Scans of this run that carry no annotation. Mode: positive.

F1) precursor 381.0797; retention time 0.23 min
219.043(3) 236.110(2) 245.046(2) 365.114(3) 381.081(100)

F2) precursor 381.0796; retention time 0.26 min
138.063(5) 161.041(4) 215.041(3) 219.051(4) 245.052(3) 267.135(4) 279.035(4) 347.094(3) 381.080(100)

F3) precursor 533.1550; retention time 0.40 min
182.035(20) 191.039(38) 200.045(24) 261.032(6) 263.060(22) 272.064(33) 279.037(8) 281.073(18) 321.051(12) 344.087(11) 353.091(35) 362.097(100) 363.100(7) 381.071(7)

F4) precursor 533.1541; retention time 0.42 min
182.034(18) 191.038(42) 200.043(17) 261.029(6) 263.060(25) 272.065(38) 279.038(11) 281.073(19) 321.048(14) 344.087(14) 353.092(36) 362.097(100) 363.100(11) 381.070(6)

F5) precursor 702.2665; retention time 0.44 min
127.039(4) 145.050(17) 163.061(55) 191.038(4) 263.060(4) 272.066(8) 281.072(6) 325.112(19) 343.124(5) 344.083(4) 353.092(16) 362.096(100) 363.100(6) 365.105(23)

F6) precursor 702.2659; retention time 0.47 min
127.038(3) 145.049(15) 163.060(56) 272.065(7) 281.071(4) 325.112(25) 326.117(3) 343.125(5) 353.092(16) 362.096(100) 363.099(4) 365.105(17)

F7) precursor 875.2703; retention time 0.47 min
353.092(6) 362.097(100) 363.098(9) 533.154(11) 533.658(5) 534.155(3)

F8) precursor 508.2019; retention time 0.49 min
120.081(100) 121.086(9) 131.049(6) 145.048(5) 149.060(8) 166.086(62) 167.093(6) 365.105(20)

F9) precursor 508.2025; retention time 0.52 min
103.053(3) 120.081(100) 121.084(5) 127.037(3) 131.052(3) 138.052(3) 145.052(4) 149.059(9) 163.061(7) 166.086(75) 167.090(7) 365.106(33)

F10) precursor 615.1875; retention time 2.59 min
301.073(15) 302.069(6) 337.106(100) 338.112(20) 339.118(4) 580.498(3)

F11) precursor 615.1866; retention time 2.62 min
121.034(3) 242.034(4) 279.092(4) 301.072(21) 302.070(5) 337.105(100) 338.109(27) 381.948(4) 449.081(3)

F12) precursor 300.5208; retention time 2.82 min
115.089(4) 130.086(11) 138.057(8) 147.111(10) 155.080(15) 169.133(10) 172.107(7) 180.074(4) 197.103(100) 198.105(10) 214.130(57) 260.203(9) 285.201(27) 296.177(5)

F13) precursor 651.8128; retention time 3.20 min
129.101(45) 145.059(24) 157.131(100) 185.126(18) 199.124(13) 229.145(16) 237.132(26) 240.132(21) 254.152(20) 270.101(13) 337.099(18) 497.240(12) 521.782(24) 557.350(19)

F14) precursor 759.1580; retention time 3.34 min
157.108(12) 183.149(89) 199.071(20) 211.144(74) 212.147(16) 215.140(16) 217.082(50) 227.101(10) 243.135(19) 340.187(32) 341.191(12) 427.214(15) 445.230(100) 446.232(21)

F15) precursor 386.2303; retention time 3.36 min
155.081(9) 169.136(7) 180.076(6) 197.104(100) 198.106(8) 214.130(95) 215.131(11) 268.177(8) 285.204(40) 296.169(9) 311.182(6) 312.213(14) 313.198(43) 356.241(20)

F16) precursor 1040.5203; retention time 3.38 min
133.065(6) 157.108(10) 183.154(8) 185.132(6) 264.100(6) 793.754(11) 992.683(7) 1026.258(6) 1035.769(6) 1036.265(17) 1036.510(16) 1036.759(9) 1037.005(8) 1040.519(100)

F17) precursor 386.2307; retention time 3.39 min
169.134(9) 172.108(13) 197.103(100) 198.103(8) 214.130(76) 215.129(7) 253.165(6) 268.175(6) 285.203(41) 286.202(10) 296.171(12) 312.214(16) 313.197(36) 356.240(20)

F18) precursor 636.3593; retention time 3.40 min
110.072(51) 183.148(55) 205.119(38) 208.107(44) 209.093(36) 252.109(35) 294.181(48) 363.208(40) 393.208(29) 420.230(100) 420.730(44) 448.229(59) 469.254(36) 588.348(46)

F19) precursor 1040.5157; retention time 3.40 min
105.053(10) 157.108(19) 183.147(12) 204.087(11) 303.116(15) 712.429(10) 716.055(12) 787.371(11) 793.414(10) 1035.774(11) 1036.297(22) 1036.525(14) 1038.473(14) 1040.517(100)

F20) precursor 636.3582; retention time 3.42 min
110.072(83) 183.149(55) 205.118(43) 208.109(50) 209.092(38) 252.111(38) 294.181(49) 322.175(35) 393.214(43) 420.230(100) 420.727(45) 448.231(67) 588.350(58) 627.351(41)

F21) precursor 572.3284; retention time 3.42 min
110.071(25) 183.150(100) 211.143(59) 214.151(18) 252.109(47) 282.181(38) 308.187(28) 365.205(57) 365.703(26) 379.236(19) 413.727(35) 414.228(20) 448.234(19) 519.266(41)

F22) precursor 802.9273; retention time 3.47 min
183.147(7) 198.123(23) 211.143(12) 226.118(65) 227.119(6) 230.113(9) 248.124(14) 327.168(15) 328.152(18) 345.176(100) 346.175(19) 436.255(8) 470.254(7) 581.276(11)

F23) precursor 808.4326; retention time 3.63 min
183.151(66) 211.144(58) 252.110(46) 280.167(57) 282.181(50) 332.184(49) 427.713(50) 448.228(50) 450.209(47) 476.242(58) 572.323(45) 578.270(78) 691.349(100) 729.406(45)

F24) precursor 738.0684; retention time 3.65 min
183.150(31) 198.125(31) 211.143(100) 226.117(51) 239.112(46) 244.167(38) 280.165(27) 310.216(30) 340.188(28) 367.171(47) 370.689(30) 480.265(33) 584.310(30) 643.312(47)

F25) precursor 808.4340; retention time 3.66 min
136.076(72) 169.134(79) 183.148(65) 211.142(86) 230.112(60) 280.165(56) 334.191(47) 413.719(45) 427.712(96) 476.238(61) 572.334(47) 578.266(73) 691.349(100) 729.404(57)

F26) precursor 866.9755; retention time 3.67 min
197.129(15) 211.142(20) 233.130(23) 261.124(44) 298.173(18) 360.191(34) 415.255(25) 426.228(16) 478.267(20) 589.298(42) 659.349(23) 659.847(17) 729.409(16) 866.975(100)

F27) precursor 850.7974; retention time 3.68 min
169.134(74) 183.149(54) 197.127(70) 211.143(43) 233.080(40) 252.110(39) 280.166(100) 282.183(35) 448.232(60) 522.795(50) 523.293(38) 729.399(48) 763.409(80) 804.433(41)

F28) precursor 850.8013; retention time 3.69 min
169.133(68) 183.149(77) 197.129(44) 199.180(87) 211.143(61) 230.113(43) 233.079(100) 280.165(78) 522.794(46) 523.293(60) 567.291(43) 729.400(65) 763.414(57) 834.451(47)

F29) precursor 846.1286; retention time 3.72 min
169.133(83) 183.149(65) 205.118(74) 228.136(64) 230.116(60) 252.110(67) 280.165(99) 282.181(77) 365.208(59) 448.230(71) 572.328(73) 729.407(72) 740.372(78) 804.435(100)

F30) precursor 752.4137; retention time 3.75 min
129.102(54) 141.102(42) 169.096(57) 183.076(40) 200.104(67) 226.119(100) 227.101(57) 268.164(94) 367.236(72) 480.318(50) 566.331(29) 676.431(33) 711.038(37) 711.370(47)

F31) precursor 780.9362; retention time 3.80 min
129.102(37) 169.097(33) 169.134(27) 198.125(30) 226.119(100) 227.103(38) 268.165(73) 313.187(29) 340.188(56) 367.233(43) 480.318(32) 580.343(26) 679.415(42) 711.039(32)

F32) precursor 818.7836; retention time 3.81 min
169.134(33) 171.150(69) 197.129(30) 198.124(18) 199.143(100) 200.148(24) 211.145(25) 226.118(73) 227.102(28) 283.129(17) 312.229(17) 650.000(22) 715.044(17) 752.400(21)

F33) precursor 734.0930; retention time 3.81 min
183.149(57) 185.166(46) 200.102(55) 201.089(37) 211.144(33) 213.159(64) 226.117(57) 310.214(50) 325.190(28) 354.178(100) 414.234(29) 453.245(78) 552.314(47) 663.381(29)

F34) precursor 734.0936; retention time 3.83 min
183.150(45) 185.165(40) 197.129(23) 200.102(46) 201.085(27) 213.159(55) 218.114(43) 226.120(56) 332.190(24) 354.176(100) 414.235(24) 453.245(86) 552.316(47) 663.380(22)

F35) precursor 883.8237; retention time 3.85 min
169.134(71) 183.149(59) 199.179(71) 205.119(100) 211.143(62) 230.113(95) 280.166(95) 298.180(63) 426.231(62) 448.229(75) 572.328(77) 572.827(66) 729.403(97) 862.478(75)

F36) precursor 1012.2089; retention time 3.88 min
132.077(41) 169.133(43) 211.144(42) 243.108(100) 280.165(43) 372.149(70) 426.233(42) 448.229(46) 485.236(63) 522.793(48) 735.407(59) 735.915(44) 763.411(61) 783.414(58)

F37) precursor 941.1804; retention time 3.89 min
169.099(39) 200.102(53) 226.118(39) 240.171(22) 268.166(100) 367.233(68) 368.195(21) 467.261(25) 480.318(51) 481.322(16) 566.328(27) 679.415(30) 874.480(26) 874.806(17)

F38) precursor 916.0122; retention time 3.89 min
198.122(17) 226.119(57) 227.117(11) 230.112(12) 283.131(15) 345.178(100) 346.179(11) 351.198(14) 379.201(19) 436.258(10) 438.235(31) 478.264(12) 590.361(11) 740.417(11)

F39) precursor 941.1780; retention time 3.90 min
141.103(22) 169.098(45) 197.127(21) 200.104(53) 226.120(60) 268.165(100) 269.170(29) 367.235(60) 368.190(29) 467.262(26) 480.315(28) 566.329(20) 679.412(31) 874.478(24)

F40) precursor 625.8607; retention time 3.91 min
226.120(6) 233.132(7) 261.125(4) 291.949(3) 354.185(3) 415.972(3) 476.997(4) 478.994(7) 540.001(5) 541.007(14) 559.021(6) 622.026(40) 623.033(100) 624.035(33)

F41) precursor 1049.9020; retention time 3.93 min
183.147(36) 252.111(34) 316.187(39) 438.232(73) 522.798(34) 567.287(34) 598.317(35) 729.403(57) 735.416(43) 735.911(41) 763.412(82) 839.442(36) 1044.575(100) 1045.581(80)

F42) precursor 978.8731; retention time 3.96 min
169.098(50) 226.117(78) 227.103(27) 268.165(100) 313.186(76) 367.233(97) 480.316(74) 580.348(54) 679.411(53) 792.497(38) 874.811(28) 973.499(34) 974.001(32) 978.873(30)

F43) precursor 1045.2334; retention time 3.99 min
169.133(31) 197.130(45) 243.109(81) 280.165(44) 298.177(46) 372.150(100) 426.234(49) 448.229(30) 485.234(66) 598.321(34) 644.837(42) 711.402(31) 729.405(39) 862.474(41)

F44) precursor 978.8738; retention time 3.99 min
169.134(23) 185.127(32) 226.118(56) 227.102(23) 268.165(67) 310.209(24) 313.187(85) 367.236(100) 480.316(44) 580.346(48) 679.414(48) 792.498(49) 974.005(26) 978.881(30)

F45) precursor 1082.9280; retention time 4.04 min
169.134(64) 197.129(80) 280.165(64) 426.235(81) 485.234(87) 572.328(55) 572.833(61) 598.321(57) 711.400(68) 729.404(59) 784.938(91) 785.449(79) 839.448(66) 862.480(100)

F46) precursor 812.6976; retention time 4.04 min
169.134(44) 183.150(73) 197.128(47) 205.120(56) 211.145(71) 228.134(45) 252.108(64) 280.167(100) 282.178(56) 298.179(47) 448.231(85) 519.263(42) 701.383(43) 729.401(78)

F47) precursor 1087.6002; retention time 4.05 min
169.131(37) 199.179(49) 227.175(44) 243.109(50) 426.231(50) 485.237(42) 598.324(42) 735.405(32) 735.909(29) 763.408(45) 814.963(35) 1044.581(100) 1045.585(70) 1087.601(44)

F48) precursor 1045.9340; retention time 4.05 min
200.100(27) 218.114(34) 226.119(38) 300.167(26) 325.184(18) 354.177(60) 369.191(37) 414.235(100) 453.245(34) 458.275(19) 468.259(20) 486.267(19) 856.488(18) 956.072(29)

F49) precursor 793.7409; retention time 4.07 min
183.147(30) 211.141(21) 213.087(100) 284.124(54) 285.125(16) 339.205(28) 443.141(16) 514.177(29) 716.725(22) 717.052(26) 717.402(19) 763.926(57) 764.427(68) 764.932(39)

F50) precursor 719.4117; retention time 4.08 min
169.097(47) 169.133(66) 198.123(45) 226.119(95) 227.104(69) 244.165(82) 268.166(100) 313.190(68) 339.235(51) 340.188(82) 367.235(75) 480.318(56) 584.303(67) 679.414(68)

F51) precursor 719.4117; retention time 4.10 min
169.097(51) 198.124(28) 226.118(100) 227.100(34) 244.163(47) 268.165(57) 313.189(39) 340.186(41) 367.231(53) 584.304(37) 584.801(27) 600.273(30) 679.409(39) 699.344(33)

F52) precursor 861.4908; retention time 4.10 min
129.101(25) 169.134(26) 198.122(27) 199.180(45) 211.142(33) 226.119(100) 227.112(25) 227.174(41) 282.182(29) 410.241(70) 578.324(26) 677.396(43) 711.369(28) 776.463(43)

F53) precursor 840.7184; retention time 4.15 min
169.134(55) 183.150(77) 197.129(62) 199.180(95) 205.118(88) 211.144(72) 227.177(53) 230.114(58) 243.109(59) 280.165(100) 298.176(49) 448.230(60) 485.234(50) 598.318(54)

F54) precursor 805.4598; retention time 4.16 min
147.076(15) 226.119(17) 227.104(10) 233.129(11) 244.129(100) 245.132(12) 300.170(18) 354.176(22) 369.195(10) 387.204(9) 453.242(12) 468.261(8) 504.244(11) 552.310(12)

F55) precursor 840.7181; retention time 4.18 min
136.074(57) 169.133(75) 183.150(66) 197.129(50) 199.180(73) 205.117(100) 243.111(49) 252.109(68) 280.166(82) 372.152(58) 448.229(87) 485.233(48) 598.321(49) 729.405(62)

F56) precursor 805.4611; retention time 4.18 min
141.100(6) 147.075(16) 187.086(7) 226.117(13) 244.129(100) 245.135(12) 272.179(8) 300.170(9) 354.179(18) 369.191(9) 387.207(8) 453.247(13) 504.247(9) 552.315(13)

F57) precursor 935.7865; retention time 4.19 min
200.101(38) 201.085(32) 226.120(97) 243.146(40) 323.171(34) 354.175(100) 414.232(77) 711.737(31) 727.904(30) 784.444(36) 889.516(33) 890.026(35) 890.527(44) 891.021(33)

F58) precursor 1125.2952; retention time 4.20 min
199.181(50) 227.175(100) 426.233(33) 485.235(30) 711.402(31) 735.406(53) 735.913(41) 763.407(68) 764.412(31) 814.969(29) 952.536(34) 1044.582(67) 1045.585(38) 1125.293(72)

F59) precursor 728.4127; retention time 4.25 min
115.086(25) 116.071(54) 198.125(40) 217.134(68) 226.118(92) 229.155(39) 230.115(26) 245.130(47) 294.182(29) 387.219(23) 507.224(100) 508.223(38) 583.331(34) 611.877(31)

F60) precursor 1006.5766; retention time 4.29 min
147.075(5) 226.120(7) 227.106(6) 233.130(5) 244.129(100) 245.133(11) 261.120(5) 323.171(7) 354.177(9) 407.192(5) 453.244(7) 504.245(42) 505.253(11) 552.314(6)

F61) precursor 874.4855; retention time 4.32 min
110.072(20) 183.112(19) 183.149(32) 199.180(98) 205.119(35) 211.146(49) 227.176(100) 230.114(23) 243.111(24) 280.166(21) 448.229(22) 485.233(23) 729.394(20) 862.480(25)

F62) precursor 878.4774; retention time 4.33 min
110.072(36) 183.110(28) 199.179(77) 215.141(17) 226.119(27) 227.176(100) 228.134(21) 243.114(32) 252.107(21) 340.257(25) 354.178(39) 356.196(20) 449.228(22) 711.402(29)

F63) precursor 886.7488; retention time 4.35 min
136.074(41) 169.133(38) 183.149(47) 185.129(100) 197.129(32) 205.117(37) 211.145(46) 280.164(76) 282.181(54) 298.213(78) 448.231(34) 572.328(32) 729.407(40) 862.476(41)

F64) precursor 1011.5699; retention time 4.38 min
169.097(48) 226.119(100) 268.165(77) 340.192(26) 367.233(43) 410.238(36) 566.332(51) 567.331(37) 702.912(25) 713.393(53) 752.440(27) 801.471(28) 826.482(32) 827.488(29)

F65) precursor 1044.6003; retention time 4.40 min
197.128(11) 244.129(100) 245.132(17) 280.166(11) 298.178(12) 354.176(10) 426.235(13) 504.246(50) 505.250(13) 552.311(10) 572.330(16) 729.402(14) 784.945(13) 862.476(15)

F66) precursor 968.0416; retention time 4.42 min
169.133(47) 197.128(71) 226.119(100) 230.113(49) 252.109(34) 280.165(49) 339.202(52) 507.226(51) 522.793(34) 729.403(53) 763.408(50) 906.989(36) 964.516(53) 965.018(38)

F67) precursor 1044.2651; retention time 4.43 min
147.076(7) 204.087(7) 226.118(10) 244.129(100) 245.130(10) 323.173(8) 354.183(6) 407.191(8) 453.244(7) 504.243(42) 505.248(16) 552.318(9) 620.371(6) 784.937(8)

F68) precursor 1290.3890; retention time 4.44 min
169.133(15) 197.132(38) 204.088(14) 313.192(12) 316.191(13) 325.186(20) 366.141(24) 396.224(20) 424.248(13) 495.289(20) 496.299(12) 608.383(20) 763.404(20) 1290.387(100)

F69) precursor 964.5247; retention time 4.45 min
183.150(17) 197.128(15) 226.118(100) 328.168(26) 339.203(50) 441.253(19) 454.265(29) 507.224(36) 656.383(15) 845.421(17) 906.492(21) 906.992(25) 907.491(21) 964.519(48)

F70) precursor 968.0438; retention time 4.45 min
169.134(23) 183.150(26) 197.127(22) 211.145(29) 226.117(100) 280.164(21) 339.202(23) 426.230(21) 454.266(20) 507.223(22) 522.788(20) 964.523(28) 965.024(20) 965.527(21)

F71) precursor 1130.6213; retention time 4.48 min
136.075(36) 169.132(55) 230.113(39) 280.166(80) 298.177(43) 426.233(100) 448.231(38) 572.326(80) 572.830(56) 729.405(38) 784.941(56) 785.446(60) 862.480(93) 863.477(58)

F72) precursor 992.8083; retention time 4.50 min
169.133(100) 197.128(76) 211.143(35) 230.113(37) 280.165(71) 282.181(38) 325.186(86) 396.224(61) 448.231(45) 509.308(35) 572.328(39) 603.343(37) 729.401(44) 862.470(35)

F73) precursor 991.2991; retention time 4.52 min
169.133(84) 183.149(54) 197.129(100) 280.166(56) 298.176(50) 325.184(83) 396.227(44) 448.229(52) 495.293(51) 572.331(49) 572.830(50) 721.468(44) 729.401(51) 862.474(45)

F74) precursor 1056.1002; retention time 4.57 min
169.134(59) 183.145(86) 205.118(89) 211.143(60) 226.119(48) 230.114(56) 244.129(95) 280.163(100) 282.178(56) 426.238(53) 504.239(51) 730.431(47) 786.451(45) 862.488(53)

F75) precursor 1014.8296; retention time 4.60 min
143.119(50) 169.134(81) 183.149(78) 197.129(87) 205.118(56) 226.117(59) 280.165(49) 325.187(100) 396.225(88) 426.234(50) 509.306(49) 572.829(55) 622.391(56) 862.475(60)

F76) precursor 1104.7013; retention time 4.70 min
183.149(41) 211.144(57) 226.118(100) 268.164(51) 318.143(31) 367.234(36) 410.240(46) 453.245(34) 473.239(42) 566.328(32) 973.494(32) 1071.559(56) 1072.058(59) 1072.560(41)

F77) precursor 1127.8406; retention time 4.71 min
183.149(41) 198.124(27) 211.145(47) 226.121(100) 340.160(35) 354.173(22) 410.237(46) 422.245(22) 437.216(29) 453.244(37) 465.210(29) 473.238(26) 566.327(24) 578.295(22)

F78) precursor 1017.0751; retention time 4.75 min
169.133(100) 183.149(32) 197.128(69) 198.130(22) 211.144(30) 226.120(47) 325.185(39) 396.224(35) 426.233(26) 572.328(32) 592.344(29) 622.393(22) 705.440(26) 862.480(35)

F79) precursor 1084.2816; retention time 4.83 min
169.097(32) 183.149(36) 211.144(47) 217.132(25) 226.118(100) 245.128(29) 268.167(37) 340.162(37) 410.239(58) 437.220(26) 453.245(27) 473.237(52) 584.309(61) 776.470(26)

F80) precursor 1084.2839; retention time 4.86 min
183.149(39) 198.122(24) 211.145(53) 226.119(100) 233.129(24) 245.127(27) 268.167(30) 340.163(27) 410.239(32) 453.247(26) 473.237(30) 578.294(27) 584.306(25) 584.810(24)

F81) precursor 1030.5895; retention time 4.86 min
96.049(12) 138.053(19) 183.148(25) 198.122(18) 211.145(32) 212.149(12) 219.148(16) 226.119(100) 245.128(17) 354.186(13) 410.243(17) 436.254(22) 555.327(12) 901.727(12)

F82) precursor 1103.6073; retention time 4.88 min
169.097(17) 183.150(36) 198.122(18) 211.144(34) 226.118(100) 268.166(23) 282.182(18) 340.163(23) 345.177(46) 410.239(37) 453.245(25) 473.240(17) 566.330(24) 788.432(22)

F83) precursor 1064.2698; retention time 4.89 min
183.148(16) 211.143(42) 226.118(83) 245.127(15) 268.166(20) 323.172(24) 324.229(15) 327.166(15) 436.252(20) 438.233(100) 439.235(26) 440.247(15) 598.297(17) 889.544(16)

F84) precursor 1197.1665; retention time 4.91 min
183.151(8) 198.124(8) 211.144(8) 226.119(53) 248.123(7) 327.167(9) 345.176(100) 346.179(21) 436.253(27) 437.259(8) 527.321(9) 555.312(17) 780.424(22) 781.423(10)

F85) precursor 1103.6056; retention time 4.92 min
183.148(28) 198.124(18) 211.144(23) 226.118(84) 227.120(13) 323.172(12) 328.152(12) 345.177(100) 410.240(10) 436.253(46) 453.243(12) 555.311(18) 640.380(10) 780.427(24)

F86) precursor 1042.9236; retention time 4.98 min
183.149(48) 198.126(26) 211.144(46) 226.118(100) 227.120(14) 309.158(14) 323.171(28) 354.178(14) 366.139(18) 436.253(36) 438.234(56) 511.289(16) 598.305(23) 624.369(17)

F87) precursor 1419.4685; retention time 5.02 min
183.149(32) 211.143(32) 226.118(100) 323.170(33) 327.164(24) 436.254(81) 437.258(19) 440.249(17) 470.242(19) 511.283(34) 598.300(25) 624.368(43) 1059.615(21) 1176.165(18)

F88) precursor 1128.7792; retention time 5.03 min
183.147(32) 211.144(25) 226.119(82) 244.128(100) 245.131(17) 323.166(22) 354.176(19) 436.254(35) 453.246(22) 504.245(44) 511.289(20) 598.302(23) 624.369(19) 1059.625(17)

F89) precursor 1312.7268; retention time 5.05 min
183.148(39) 211.145(51) 226.118(100) 244.127(54) 268.165(34) 282.179(33) 340.163(46) 410.238(72) 453.244(59) 480.318(42) 566.329(72) 862.464(36) 1072.599(34) 1312.723(32)

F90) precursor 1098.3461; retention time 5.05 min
183.149(56) 198.123(17) 211.144(41) 226.119(100) 323.170(33) 327.166(21) 354.174(23) 436.253(37) 470.243(17) 511.286(27) 527.317(38) 598.300(28) 624.370(32) 697.375(20)

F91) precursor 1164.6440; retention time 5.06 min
183.149(29) 198.124(16) 211.143(27) 226.119(100) 323.170(20) 327.166(16) 345.177(81) 346.179(16) 381.213(16) 408.260(16) 436.254(53) 598.303(19) 624.369(18) 780.424(16)

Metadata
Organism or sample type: Homo sapiens
MS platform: maXis
Study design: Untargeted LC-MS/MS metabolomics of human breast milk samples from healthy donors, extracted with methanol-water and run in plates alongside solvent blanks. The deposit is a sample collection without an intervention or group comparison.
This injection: extract: methanol-water (4:1); method: positive ESI, C18 RP-UPLC, maXis Impact, 10 uL injection; clinical group: healthy; material: breast milk
